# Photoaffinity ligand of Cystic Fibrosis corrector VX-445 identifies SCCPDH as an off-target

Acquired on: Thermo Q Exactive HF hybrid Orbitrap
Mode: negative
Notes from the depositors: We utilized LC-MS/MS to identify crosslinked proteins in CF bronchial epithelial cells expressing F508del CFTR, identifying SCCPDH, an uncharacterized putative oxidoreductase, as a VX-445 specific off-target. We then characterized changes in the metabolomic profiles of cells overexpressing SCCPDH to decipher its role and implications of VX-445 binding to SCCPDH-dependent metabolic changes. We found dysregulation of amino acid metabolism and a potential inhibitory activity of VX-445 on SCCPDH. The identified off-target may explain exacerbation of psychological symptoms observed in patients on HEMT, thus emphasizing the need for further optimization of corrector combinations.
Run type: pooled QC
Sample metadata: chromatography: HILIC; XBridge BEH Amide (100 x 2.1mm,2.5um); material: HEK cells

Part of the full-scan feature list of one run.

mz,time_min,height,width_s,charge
232.005,5.47,1.2e5,6,-
793.665,5.47,2.9e4,6,1
810.194,5.47,2.6e4,2,-
895.155,5.47,2.6e4,2,1
877.626,5.48,3.0e4,8,1
811.193,5.48,2.8e4,2,1
616.755,5.50,4.4e4,5,-
784.679,5.50,3.8e4,4,-
399.928,5.50,3.2e4,6,-
483.889,5.50,3.2e4,5,-
651.813,5.50,2.5e4,4,-
567.851,5.50,2.6e4,4,-
700.717,5.51,4.1e4,6,-
289.102,5.51,1.2e5,5,1
532.793,5.52,6.2e4,6,-
333.092,5.52,5.0e4,5,1
364.870,5.53,7.7e4,6,-
448.831,5.53,6.9e4,6,-
442.813,5.53,3.0e4,17,-
280.908,5.54,5.9e4,6,-
152.986,5.54,4.2e4,5,-
216.031,5.54,3.1e4,5,-
196.946,5.55,3.0e4,6,-
348.896,5.56,2.8e4,3,-
167.020,5.57,9.2e4,4,-
179.055,5.58,2.2e5,5,1
269.088,5.58,1.0e5,1,-
328.107,5.58,3.6e4,1,-
208.072,5.58,3.0e4,7,-
128.034,5.58,7.2e4,6,-
119.034,5.58,3.2e4,2,-
299.121,5.58,3.2e4,5,-
266.088,5.58,3.1e4,4,-
341.039,5.58,2.6e4,3,-
187.072,5.60,1.5e5,4,1
105.019,5.60,5.8e4,4,-
187.108,5.60,5.3e4,4,-
469.283,5.60,3.3e4,4,-
174.040,5.61,4.1e4,5,-
245.078,5.61,2.6e4,5,-
132.029,5.62,1.7e5,4,-
206.103,5.62,1.6e5,4,1
385.322,5.62,8.8e4,4,1
203.067,5.62,8.4e4,4,-
555.484,5.62,7.5e4,4,1
275.089,5.62,7.3e4,4,-
473.245,5.62,6.2e4,4,-
160.024,5.62,5.2e4,4,-
259.130,5.62,4.0e4,4,-
198.991,5.62,3.5e4,3,-
725.647,5.62,2.7e4,2,-
88.040,5.62,2.6e4,4,-
129.019,5.62,2.6e4,4,-
302.099,5.63,2.0e5,4,1
175.035,5.63,1.7e5,4,-
173.056,5.63,7.2e4,4,-
173.009,5.63,6.7e4,4,-
220.988,5.63,5.8e4,4,-
146.081,5.63,5.6e4,4,-
138.970,5.63,5.2e4,4,-
243.062,5.63,5.2e4,4,-
101.024,5.63,4.6e4,6,-
197.149,5.63,4.0e4,4,-
660.387,5.63,3.7e4,4,-
94.981,5.63,3.2e4,5,-
214.153,5.63,2.8e4,4,-
285.073,5.64,2.1e5,4,1
490.224,5.64,1.3e5,4,1
185.006,5.64,1.0e5,4,-
92.996,5.64,9.8e4,22,-
154.965,5.64,7.4e4,4,-
133.013,5.64,7.2e4,5,-
235.004,5.64,6.2e4,4,-
217.013,5.64,5.6e4,5,-
378.098,5.64,5.3e4,4,-
167.015,5.64,4.7e4,3,-
96.960,5.64,4.1e4,4,-
191.019,5.64,4.1e4,4,-
147.029,5.64,4.0e4,6,-
317.099,5.64,2.8e4,5,-
240.051,5.64,5.8e4,4,-
289.068,5.64,3.1e4,4,-
110.024,5.64,3.1e4,5,-
283.147,5.64,3.0e4,6,-
349.012,5.64,2.9e4,9,-
231.931,5.65,1.4e5,6,-
325.065,5.65,3.0e4,6,-
304.079,5.66,5.4e4,5,-
373.010,5.66,4.2e4,32,-
187.941,5.66,3.7e4,6,-
317.006,5.66,3.3e4,7,-
367.003,5.66,3.0e4,8,-
194.988,5.66,2.7e4,25,-
162.998,5.66,2.5e4,25,-
399.009,5.66,2.5e4,26,-
188.981,5.66,1.4e5,3,-
96.970,5.66,7.4e4,21,-
308.998,5.66,4.1e4,30,-
358.018,5.66,3.6e4,7,-
106.041,5.67,1.2e5,1,-
342.044,5.67,9.1e4,5,1
144.991,5.67,4.1e4,24,-
256.059,5.67,3.6e4,6,-
383.015,5.67,2.8e4,32,-
136.862,5.67,5.5e4,18,-
339.008,5.67,3.3e4,36,-
176.997,5.67,3.1e4,24,-
78.959,5.67,2.8e4,21,-
132.867,5.68,2.1e5,18,-
226.994,5.68,3.6e4,27,-
130.992,5.68,3.3e4,26,-
391.002,5.68,3.2e4,36,-
134.864,5.68,1.3e5,18,-
273.017,5.69,3.2e4,25,-
146.938,5.70,7.1e4,27,-
293.049,5.72,4.4e4,15,-
225.061,5.73,9.1e4,15,1
190.928,5.73,1.1e5,21,-
161.045,5.73,3.7e4,15,-
113.024,5.75,3.3e4,14,-
269.088,5.76,8.0e4,13,1
102.957,5.76,3.1e4,14,-
242.052,5.76,3.8e4,15,-
217.030,5.77,8.3e4,16,-
71.014,5.77,4.8e4,14,-
355.020,5.77,3.6e4,29,-
289.102,5.78,4.5e4,5,1
263.097,5.80,2.9e4,7,-
387.026,5.82,2.6e4,30,-
270.052,5.83,4.9e4,9,-
262.002,5.83,3.7e4,12,-
259.001,5.85,4.5e4,28,-
174.956,5.86,4.5e4,16,-
170.987,5.88,3.8e4,28,-
264.028,5.89,4.9e4,5,-
116.928,5.90,3.7e4,19,-
146.965,5.90,4.0e4,9,-
332.016,5.90,2.9e4,5,-
360.130,5.90,5.1e4,5,-
300.026,5.91,3.0e4,4,-
291.007,5.91,4.8e4,29,-
241.010,5.91,4.0e4,25,-
146.987,5.91,2.7e4,23,-
399.096,5.91,5.3e4,3,-
238.025,5.91,4.3e4,4,-
323.014,5.91,4.2e4,27,-
209.004,5.91,3.1e4,26,-
383.123,5.92,2.3e5,4,1
265.044,5.92,3.9e4,4,-
181.069,5.93,8.7e4,9,-
451.110,5.93,4.0e4,4,1
152.996,5.93,3.0e4,26,-
172.957,5.93,6.2e4,5,-
519.098,5.93,3.7e4,4,1
405.104,5.93,3.2e4,4,-
316.041,5.94,1.5e5,6,1
157.011,5.94,4.5e4,3,-
587.085,5.94,2.6e4,3,-
384.029,5.95,1.2e5,4,1
129.975,5.95,5.0e4,10,-
338.024,5.95,2.9e4,4,1
406.011,5.95,2.8e4,3,-
116.071,5.96,1.3e5,12,-
452.017,5.96,9.4e4,4,1
520.004,5.96,8.4e4,4,1
587.992,5.96,6.2e4,4,1
523.997,5.96,2.7e4,3,-
192.109,5.97,1.1e5,7,-
723.968,5.97,6.6e4,3,1
655.980,5.97,5.5e4,4,-
600.035,5.97,4.4e4,5,-
668.023,5.97,3.8e4,5,1
791.955,5.97,3.3e4,4,-
659.972,5.97,3.2e4,5,-
532.047,5.97,3.1e4,6,-
736.010,5.97,2.7e4,6,-
184.059,5.97,7.9e4,7,-
591.985,5.97,2.9e4,3,-
464.059,5.97,2.7e4,7,-
798.430,5.99,4.2e4,4,-
803.997,5.99,2.8e4,3,-
124.121,5.99,2.1e5,15,1
112.980,5.99,4.9e4,2,-
832.423,5.99,3.6e4,4,-
735.412,5.99,2.5e4,3,-
764.436,6.00,3.8e4,4,-
866.417,6.00,3.7e4,5,-
760.409,6.00,3.7e4,5,-
794.404,6.00,2.7e4,4,2
930.379,6.00,2.6e4,6,-
896.385,6.00,2.6e4,6,-
396.072,6.00,2.8e4,6,-
696.448,6.01,3.3e4,4,-
726.416,6.01,3.1e4,4,-
894.390,6.01,2.6e4,2,-
112.980,6.01,7.4e4,5,-
900.411,6.01,4.2e4,4,-
828.398,6.01,3.9e4,3,-
730.443,6.02,3.4e4,4,-
934.404,6.02,2.9e4,3,-
